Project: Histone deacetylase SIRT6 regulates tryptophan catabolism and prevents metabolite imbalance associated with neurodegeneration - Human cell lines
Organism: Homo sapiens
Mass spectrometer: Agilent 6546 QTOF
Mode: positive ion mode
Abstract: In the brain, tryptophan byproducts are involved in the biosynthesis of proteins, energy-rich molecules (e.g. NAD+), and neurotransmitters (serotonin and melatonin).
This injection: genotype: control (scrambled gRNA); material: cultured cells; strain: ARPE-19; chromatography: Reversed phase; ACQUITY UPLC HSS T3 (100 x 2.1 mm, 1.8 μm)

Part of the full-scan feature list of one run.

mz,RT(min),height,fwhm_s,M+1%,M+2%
118.087,2.20,2.3e7,6,7,1
72.081,2.20,3.3e6,6,5,-
192.159,2.20,8.8e5,5,11,-
146.093,2.20,6.2e5,5,-,-
203.139,2.20,3.6e5,4,-,-
360.083,2.20,2.9e5,9,-,-
140.068,2.20,2.9e5,5,-,-
148.097,2.20,2.3e5,5,-,-
338.102,2.22,1.8e6,6,14,5
645.185,2.22,3.2e5,5,27,13
168.066,2.22,1.5e5,5,-,-
293.134,2.22,1.4e5,5,-,-
204.124,2.24,2.1e7,6,11,1
308.093,2.24,2.0e7,6,12,5
182.082,2.24,6.2e6,6,10,1
613.160,2.24,5.6e6,6,26,-
150.059,2.24,4.1e6,5,6,5
307.083,2.24,2.3e6,10,30,-
615.173,2.24,2.0e6,5,26,12
170.081,2.24,8.7e5,6,10,-
920.242,2.24,7.1e5,5,39,24
320.091,2.24,5.4e5,6,14,-
130.050,2.24,4.0e5,10,6,-
219.134,2.24,3.9e5,6,10,-
152.032,2.24,2.8e5,9,6,-
165.055,2.24,2.4e5,6,-,-
629.160,2.24,1.8e5,5,-,-
133.032,2.24,1.6e5,6,-,-
248.149,2.24,1.6e5,6,-,-
176.055,2.24,1.5e5,8,-,-
284.099,2.24,1.5e5,6,16,-
189.123,2.24,1.5e5,9,10,-
136.076,2.24,1.5e5,6,-,-
380.112,2.26,9.4e5,6,16,6
637.154,2.26,4.9e5,6,24,12
198.037,2.26,3.3e5,9,8,-
942.223,2.26,3.1e5,6,40,24
198.087,2.26,1.7e5,8,10,-
330.073,2.28,2.2e6,10,14,5
635.141,2.28,1.6e6,6,27,-
344.059,2.28,2.6e5,9,15,-
346.047,2.28,2.5e5,10,16,13
402.094,2.28,2.0e5,6,18,-
215.016,2.28,1.7e5,10,8,-
657.122,2.30,3.9e5,6,27,28
352.055,2.30,3.3e5,8,13,6
679.104,2.30,1.8e5,8,30,-
239.106,2.30,1.5e5,158,12,20
184.073,2.32,4.6e5,16,6,2
242.063,2.32,4.4e5,5,-,-
220.081,2.32,1.5e5,5,-,-
374.036,2.32,1.4e5,13,15,-
241.155,2.34,1.2e6,10,14,1
229.155,2.34,9.8e5,5,13,-
203.139,2.34,2.8e5,6,-,-
148.060,2.34,2.4e5,75,-,-
154.048,2.37,1.2e6,5,6,-
162.113,2.37,8.8e5,5,9,-
132.066,2.37,5.1e5,5,7,-
263.160,2.39,2.9e5,5,-,-
341.095,2.39,1.5e5,5,16,-
133.106,2.41,8.3e6,6,7,-
86.097,2.41,8.2e6,6,6,-
154.084,2.41,1.4e6,6,7,-
176.066,2.41,6.1e5,6,7,-
285.178,2.41,3.6e5,6,14,-
329.142,2.41,2.8e5,5,-,-
234.024,2.41,2.5e5,8,7,34
263.196,2.41,1.9e5,6,17,-
170.058,2.41,1.8e5,6,19,-
132.104,2.43,3.7e7,9,-,-
162.998,2.45,3.1e5,6,-,-
282.191,2.45,2.5e5,5,-,-
316.074,2.45,1.8e5,5,-,-
260.149,2.45,1.6e5,8,-,-
173.078,2.47,9.4e5,5,7,-
215.139,2.47,2.8e5,6,12,-
101.023,2.47,1.9e5,6,-,-
262.165,2.49,1.6e6,6,14,2
241.155,2.49,9.9e5,6,14,2
185.042,2.49,3.7e5,6,8,-
329.041,2.49,1.6e5,6,14,-
212.074,2.53,7.7e5,5,12,5
146.081,2.53,4.6e5,5,7,-
168.063,2.53,3.8e5,5,8,-
203.139,2.53,3.8e5,6,-,-
218.140,2.55,1.3e7,6,11,1
162.058,2.55,1.5e5,5,-,-
250.960,2.57,4.5e5,6,7,5
350.102,2.62,8.8e5,5,15,5
372.083,2.62,2.2e5,5,19,6
189.123,2.66,5.2e5,6,9,-
262.165,2.66,4.2e5,6,17,-
203.008,2.68,2.8e5,5,6,-
221.092,2.68,1.8e5,6,13,-
80.948,2.72,3.5e5,44,-,-
310.139,2.85,2.7e5,6,17,-
253.118,2.85,1.6e5,8,16,-
217.154,2.89,3.1e5,6,14,-
469.105,2.95,1.6e5,9,21,9
230.139,2.97,6.1e5,6,13,2
247.129,2.99,1.8e5,6,12,-
186.112,2.99,1.5e5,5,10,-
157.083,3.12,2.2e5,5,7,-
311.123,3.14,3.3e5,8,18,3
115.039,3.20,7.6e6,6,5,1
155.032,3.20,2.1e6,6,6,1
309.056,3.20,1.4e6,6,12,2
133.050,3.20,1.3e6,6,6,-
177.013,3.20,1.3e6,6,6,1
87.044,3.20,1.2e6,6,5,-
331.037,3.20,7.6e5,6,11,2
140.068,3.20,4.3e5,8,6,-
463.079,3.20,2.2e5,6,21,-
353.019,3.20,2.1e5,8,13,-
206.055,3.20,2.0e5,13,7,-
692.956,3.20,1.7e5,8,23,7
199.058,3.24,1.5e5,6,9,-
367.150,3.26,9.2e5,5,19,4
389.131,3.26,1.6e5,8,23,-
99.044,3.33,2.8e5,6,7,-
139.037,3.33,2.2e5,5,6,-
240.102,3.35,6.7e5,6,16,2
394.127,3.35,6.1e5,8,18,5
217.105,3.43,2.1e6,5,9,2
195.123,3.43,1.6e5,5,10,-
166.089,3.49,3.8e7,10,-,-
167.090,3.49,1.2e7,6,7,1
120.081,3.49,5.7e6,6,9,-
188.068,3.49,1.7e6,8,10,1
331.165,3.49,1.1e6,5,20,3
210.050,3.49,5.1e5,8,11,1
204.042,3.49,3.9e5,6,10,8
149.060,3.49,2.8e5,6,12,-
131.049,3.49,2.7e5,6,9,-
529.984,3.49,2.4e5,224,15,-
103.054,3.49,1.8e5,6,8,-
353.147,3.49,1.5e5,6,30,-
673.081,3.49,1.5e5,6,26,6
265.155,3.53,2.1e6,5,18,2
302.111,3.53,2.0e5,8,19,-
122.058,3.56,1.3e7,6,6,-
100.076,3.56,1.1e7,6,6,-
221.126,3.56,1.7e6,5,11,-
280.129,3.56,1.3e6,8,15,2
199.144,3.56,1.1e6,5,12,-
138.032,3.56,1.5e5,6,-,-
237.087,3.58,2.5e6,6,13,2
259.069,3.58,3.5e5,6,15,-
246.145,3.58,1.7e5,9,12,-
295.129,3.60,3.3e5,9,19,3
209.092,3.64,3.2e5,8,12,-
221.092,3.66,4.5e5,6,13,2
80.948,3.70,1.6e5,15,-,-
233.149,3.74,3.7e5,8,13,2
157.084,3.76,9.0e5,6,7,-
376.194,3.76,1.7e5,6,22,-
220.119,3.79,1.4e7,6,10,1
242.101,3.79,1.1e7,8,10,1
461.211,3.79,9.5e6,6,20,4
258.074,3.79,6.6e5,8,11,8
483.192,3.79,4.5e5,5,20,4
264.082,3.79,3.6e5,8,12,2
359.178,3.83,1.5e5,11,20,4
189.123,3.85,2.5e5,9,10,-
384.115,3.85,1.4e5,6,21,-
219.134,3.89,4.4e5,8,-,-
483.121,3.95,9.2e5,8,19,10
505.102,3.95,1.6e5,8,24,12
237.123,4.10,5.7e5,8,16,2
508.002,4.22,3.1e5,172,-,-
223.108,4.29,2.4e5,8,15,-
233.149,4.31,4.0e5,9,12,2
157.084,4.33,1.6e6,8,8,1
203.139,4.33,8.2e5,8,11,1
146.118,4.39,2.6e5,6,10,-
189.123,4.41,2.5e5,8,9,-
231.170,4.47,1.5e5,9,-,-
232.154,4.52,9.5e5,8,12,1
606.919,4.52,1.5e5,193,-,-
247.129,4.66,3.4e5,8,13,2
261.144,4.73,3.4e5,9,15,2
232.155,4.93,9.8e6,8,12,1
261.131,5.23,1.6e6,8,11,2
239.149,5.23,1.7e5,8,14,2
249.157,5.29,2.7e6,9,15,1
227.175,5.29,2.2e6,9,14,1
475.325,5.29,1.3e6,6,27,5
265.131,5.29,2.0e5,9,17,9
163.013,5.31,1.5e5,6,5,-
157.084,5.33,3.7e5,6,7,-
231.170,5.41,3.9e5,11,14,2
229.155,5.41,1.5e5,11,15,-
122.081,5.64,2.7e5,91,6,-
146.118,5.64,1.4e5,8,10,-
183.099,5.79,1.7e5,9,10,-
298.097,5.87,1.1e6,8,13,5
261.144,6.02,1.5e5,8,17,-
345.144,6.12,1.6e5,6,24,4
335.106,6.19,1.7e6,6,19,5
223.107,6.29,2.3e5,6,13,-
295.165,6.31,3.2e5,5,18,3
237.123,6.44,3.8e5,5,15,-
206.101,6.46,1.0e7,6,8,1
188.071,6.46,8.2e6,6,12,1
409.188,6.46,7.9e6,6,25,4
712.092,6.46,1.7e5,6,31,7
205.099,6.48,3.6e7,8,-,-
231.170,6.48,1.0e6,6,12,-
159.092,6.48,2.3e5,6,-,-
431.168,6.48,2.1e5,8,28,5
227.079,6.50,8.7e5,9,12,1
243.053,6.50,2.0e5,10,15,9
318.181,6.52,2.4e6,6,23,3
261.144,6.52,2.9e5,6,15,-
114.093,6.54,3.7e7,8,13,1
227.177,6.54,2.4e7,5,16,1
136.074,6.54,2.0e7,8,7,-
249.158,6.54,4.6e6,6,15,1
152.047,6.54,3.4e5,8,7,8
194.032,6.54,1.7e5,6,-,-
204.061,6.54,1.6e5,6,10,-
177.100,6.54,1.6e5,8,10,-
498.017,6.58,2.2e5,6,65,-
663.687,6.58,1.9e5,5,103,-
498.268,6.60,2.3e5,6,-,-
295.165,6.63,5.6e5,6,17,-
830.754,6.65,2.3e5,6,7,-
712.219,6.65,2.0e5,6,-,-
712.362,6.65,2.0e5,6,5,-
830.587,6.65,1.8e5,6,121,-
712.505,6.65,1.7e5,6,-,-
712.076,6.65,1.7e5,6,-,-
831.088,6.65,1.6e5,8,-,-
263.142,6.65,1.6e5,6,15,-
305.157,6.67,1.1e6,5,14,-
300.201,6.67,2.0e5,5,-,-
413.141,6.71,3.2e5,6,21,-
695.348,6.71,2.3e5,5,9,-
192.069,6.71,2.2e5,5,-,-
214.051,6.71,2.2e5,5,8,-
556.480,6.71,2.1e5,5,-,-
695.097,6.71,1.6e5,5,98,-
556.680,6.71,1.6e5,6,-,-
556.279,6.71,1.5e5,5,12,-
786.164,6.73,6.8e5,6,33,9
348.070,6.73,5.4e5,6,14,-
439.101,6.73,5.1e5,6,20,-
808.145,6.73,2.4e5,6,33,-
708.367,6.75,2.1e5,6,-,-
826.260,6.75,1.9e5,6,76,-
708.511,6.75,1.9e5,6,-,-
826.093,6.75,1.6e5,6,117,-
708.653,6.75,1.5e5,6,-,-
708.223,6.75,1.5e5,6,-,-
322.176,6.77,1.6e5,5,-,-
709.936,6.81,9.0e6,6,2,-
828.091,6.81,9.0e6,6,5,-
710.080,6.81,8.6e6,9,1,-
710.222,6.81,6.6e6,6,1,-
709.793,6.81,6.4e6,6,7,-
828.425,6.81,6.3e6,6,2,-
827.923,6.81,6.3e6,6,138,-
710.365,6.81,4.0e6,6,-,-
993.506,6.81,3.5e6,6,13,-
993.707,6.81,3.4e6,6,6,-
993.907,6.81,2.6e6,6,3,-
993.305,6.81,2.6e6,6,32,-
709.648,6.81,2.5e6,6,33,-
827.755,6.81,2.5e6,6,-,-
621.319,6.81,2.4e6,6,-,-
621.444,6.81,2.4e6,6,-,-
710.508,6.81,2.3e6,6,-,-
828.758,6.81,2.2e6,6,-,-
621.194,6.81,1.8e6,6,63,-
621.570,6.81,1.8e6,6,-,-
994.107,6.81,1.7e6,6,2,-
993.104,6.81,1.0e6,6,-,-
168.175,6.81,8.6e5,5,11,-
621.068,6.81,6.8e5,6,21,-
621.820,6.81,5.6e5,6,-,-
831.752,6.81,4.5e5,6,81,-
997.901,6.81,4.2e5,6,14,-
998.101,6.81,4.1e5,6,8,-
831.585,6.81,3.7e5,6,121,-
621.945,6.81,3.5e5,6,-,-
998.302,6.81,3.2e5,6,-,-
997.700,6.81,3.1e5,6,43,-
244.154,6.81,2.5e5,6,-,-
998.502,6.81,2.1e5,6,-,-
831.418,6.81,1.5e5,6,-,-
442.146,6.83,1.5e5,6,-,-
948.089,6.86,6.0e5,6,12,8
681.212,6.86,1.5e5,6,-,-
681.068,6.86,1.4e5,6,-,-
677.495,6.88,1.4e6,6,-,-
790.243,6.88,1.3e6,6,6,-
677.638,6.88,1.3e6,6,-,-
677.351,6.88,1.1e6,6,7,-
790.075,6.88,1.0e6,6,122,-
677.781,6.88,7.8e5,6,-,-
790.577,6.88,7.7e5,6,-,-
948.289,6.88,5.6e5,6,5,-
677.924,6.88,5.6e5,6,-,-
592.934,6.88,4.9e5,6,-,-
593.059,6.88,4.5e5,6,-,-
677.208,6.88,4.5e5,6,33,-
947.888,6.88,4.5e5,6,32,-
789.908,6.88,4.4e5,5,73,-
948.490,6.88,3.9e5,6,-,-
592.808,6.88,3.7e5,6,57,-
593.184,6.88,3.5e5,6,-,-
678.067,6.88,3.1e5,6,-,-
948.690,6.88,2.7e5,6,-,-
947.688,6.88,2.0e5,6,-,-
592.683,6.88,1.7e5,5,-,-
706.084,6.92,7.1e6,6,2,-
706.227,6.92,6.8e6,6,1,-
823.597,6.92,6.5e6,6,5,-
706.370,6.92,5.1e6,6,-,-
705.941,6.92,5.0e6,6,7,-
823.429,6.92,4.6e6,6,136,-
823.931,6.92,4.6e6,6,1,-
706.513,6.92,3.2e6,6,-,-
988.113,6.92,2.7e6,6,13,-
988.314,6.92,2.6e6,6,6,-
617.949,6.92,2.4e6,6,-,-
618.074,6.92,2.3e6,6,-,-
705.797,6.92,2.0e6,6,36,-
987.913,6.92,2.0e6,6,32,-
988.514,6.92,2.0e6,6,5,-
706.656,6.92,1.8e6,6,-,-
618.199,6.92,1.8e6,6,-,-
823.261,6.92,1.8e6,6,-,-
617.823,6.92,1.7e6,6,67,-
824.264,6.92,1.6e6,6,-,-
988.714,6.92,1.2e6,6,-,-
987.712,6.92,7.6e5,6,-,-
617.698,6.92,6.7e5,6,20,-
618.450,6.92,5.5e5,6,-,-
992.508,6.92,3.4e5,6,-,-
992.709,6.92,3.3e5,6,-,-
618.574,6.92,3.1e5,6,-,-
992.909,6.92,2.5e5,6,-,-
549.399,6.92,2.4e5,6,-,-
992.308,6.92,2.3e5,6,-,-
549.511,6.92,2.1e5,6,-,-
593.906,6.92,1.8e5,6,-,-
549.288,6.92,1.8e5,6,101,-
594.106,6.92,1.7e5,6,-,-
863.748,6.94,3.9e5,9,33,104
863.605,6.94,2.8e5,10,75,-
863.461,6.94,1.9e5,9,-,-
864.035,6.96,4.3e5,8,22,104
863.891,6.96,4.3e5,9,23,103
864.178,6.96,4.1e5,8,27,96
864.321,6.96,3.4e5,8,46,99
864.464,6.96,2.5e5,8,-,-
756.156,6.96,2.1e5,8,11,32
756.281,6.96,2.0e5,8,15,29
756.031,6.96,1.9e5,8,62,-
755.906,6.96,1.8e5,9,88,-
160.043,6.96,1.5e5,6,-,-
865.607,6.98,3.3e5,8,56,16
865.463,6.98,2.3e5,9,-,-
245.186,7.00,8.3e5,5,13,-
866.466,7.00,2.4e5,8,22,26
868.887,7.00,1.6e5,11,-,-
130.159,7.02,3.2e6,6,10,-
869.031,7.02,2.3e5,10,-,-
912.899,7.02,1.5e5,10,-,-
869.319,7.04,6.0e5,9,-,-
869.175,7.04,3.9e5,10,-,-
913.617,7.04,3.8e5,9,10,5
913.473,7.04,3.6e5,9,17,5
913.330,7.04,3.2e5,9,30,5
349.183,7.04,3.1e5,5,18,-
913.187,7.04,2.7e5,10,52,7
913.043,7.04,2.1e5,10,-,-
869.607,7.06,1.4e6,9,49,2
869.463,7.06,9.9e5,9,-,-
913.760,7.06,3.2e5,9,9,-
913.903,7.06,2.5e5,10,8,-
914.046,7.06,2.0e5,9,9,-
760.906,7.06,1.7e5,8,-,-
870.037,7.08,2.1e6,8,9,-
869.894,7.08,2.1e6,8,16,-
870.180,7.08,1.9e6,8,6,-
869.751,7.08,1.8e6,8,29,-
870.323,7.08,1.5e6,6,4,-
870.466,7.08,1.2e6,6,4,-
761.408,7.08,4.1e5,8,7,-
761.283,7.08,4.0e5,8,61,-
761.533,7.08,3.9e5,6,5,-
761.157,7.08,3.4e5,8,91,-
761.032,7.08,2.6e5,8,46,-
761.908,7.08,1.7e5,6,-,-
246.170,7.15,4.3e6,5,15,2
873.183,7.15,1.9e5,10,-,-
873.758,7.17,5.2e5,8,24,-
